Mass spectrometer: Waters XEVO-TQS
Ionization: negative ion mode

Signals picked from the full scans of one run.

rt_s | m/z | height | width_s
1316 | 312.158 | 3.8e6 | 58
1316 | 256.462 | 3.4e6 | 50
1319 | 281.301 | 3.8e6 | 26
1319 | 174.837 | 3.5e6 | 53
1319 | 299.034 | 3.4e6 | 37
1319 | 256.142 | 2.9e6 | 50
1319 | 286.103 | 2.8e6 | 29
1321 | 274.772 | 4.3e6 | 74
1321 | 143.018 | 4.1e6 | 47
1321 | 274.644 | 3.4e6 | 24
1321 | 245.515 | 3.4e6 | 24
1321 | 311.774 | 3.3e6 | 24
1321 | 150.829 | 3.1e6 | 18
1321 | 374.701 | 3.0e6 | 40
1324 | 233.160 | 4.1e6 | 29
1324 | 256.718 | 4.0e6 | 24
1324 | 311.646 | 3.1e6 | 13
1324 | 298.522 | 2.5e6 | 18
1326 | 199.293 | 4.1e6 | 61
1326 | 309.597 | 4.1e6 | 79
1326 | 297.242 | 3.9e6 | 92
1326 | 298.714 | 3.4e6 | 42
1326 | 312.030 | 3.3e6 | 18
1326 | 256.655 | 3.2e6 | 26
1329 | 220.932 | 3.8e6 | 74
1329 | 184.952 | 3.2e6 | 18
1329 | 298.970 | 3.1e6 | 29
1329 | 325.729 | 3.0e6 | 18
1329 | 383.087 | 3.0e6 | 21
1329 | 143.274 | 2.9e6 | 40
1332 | 312.414 | 3.9e6 | 26
1332 | 142.954 | 3.7e6 | 50
1332 | 168.691 | 3.5e6 | 71
1332 | 299.226 | 3.4e6 | 32
1332 | 227.014 | 3.2e6 | 34
1334 | 241.802 | 4.0e6 | 29
1334 | 280.853 | 3.2e6 | 32
1334 | 138.088 | 3.1e6 | 32
1337 | 200.829 | 4.3e6 | 58
1337 | 199.101 | 3.8e6 | 24
1337 | 220.868 | 3.6e6 | 47
1337 | 142.826 | 3.5e6 | 29
1337 | 382.703 | 3.1e6 | 18
1337 | 137.960 | 2.9e6 | 18
1337 | 297.370 | 2.7e6 | 24
1340 | 296.858 | 4.0e6 | 24
1340 | 268.818 | 3.8e6 | 26
1340 | 185.977 | 3.2e6 | 50
1340 | 232.519 | 3.2e6 | 13
1340 | 375.021 | 3.1e6 | 16
1340 | 185.336 | 2.9e6 | 34
1340 | 309.533 | 2.9e6 | 21
1340 | 253.133 | 2.8e6 | 29
1340 | 270.803 | 2.8e6 | 45
1342 | 255.950 | 4.2e6 | 50
1342 | 197.308 | 4.1e6 | 45
1342 | 326.241 | 3.5e6 | 32
1342 | 382.767 | 3.4e6 | 13
1342 | 290.200 | 3.2e6 | 37
1345 | 119.201 | 4.3e6 | 47
1345 | 116.512 | 4.1e6 | 121
1345 | 201.278 | 4.0e6 | 142
1345 | 374.829 | 3.8e6 | 21
1345 | 175.157 | 3.7e6 | 132
1345 | 264.145 | 3.4e6 | 24
1345 | 276.692 | 3.2e6 | 40
1345 | 220.676 | 3.2e6 | 16
1345 | 200.701 | 3.2e6 | 24
1345 | 225.221 | 3.1e6 | 29
1345 | 268.178 | 3.0e6 | 40
1348 | 269.266 | 3.9e6 | 71
1348 | 196.604 | 3.5e6 | 16
1348 | 218.243 | 3.4e6 | 42
1348 | 227.270 | 3.4e6 | 37
1348 | 151.085 | 3.2e6 | 47
1348 | 172.596 | 2.9e6 | 37
1350 | 172.724 | 3.6e6 | 61
1350 | 238.793 | 3.6e6 | 29
1350 | 115.168 | 3.3e6 | 32
1353 | 137.704 | 4.0e6 | 26
1353 | 267.986 | 3.9e6 | 97
1353 | 277.140 | 3.8e6 | 26
1353 | 227.334 | 3.6e6 | 24
1353 | 239.113 | 3.4e6 | 68
1353 | 220.996 | 3.3e6 | 21
1353 | 325.665 | 3.3e6 | 61
1353 | 233.096 | 3.1e6 | 42
1355 | 185.849 | 4.4e6 | 76
1355 | 339.557 | 4.1e6 | 32
1355 | 286.103 | 3.7e6 | 18
1355 | 312.222 | 3.6e6 | 13
1355 | 281.173 | 2.7e6 | 18
1358 | 158.575 | 3.9e6 | 53
1358 | 218.115 | 3.6e6 | 42
1358 | 232.007 | 3.6e6 | 42
1358 | 198.909 | 3.2e6 | 32
1358 | 254.606 | 2.9e6 | 16
1361 | 218.051 | 3.7e6 | 68
1361 | 285.847 | 3.7e6 | 32
1361 | 326.177 | 3.3e6 | 45
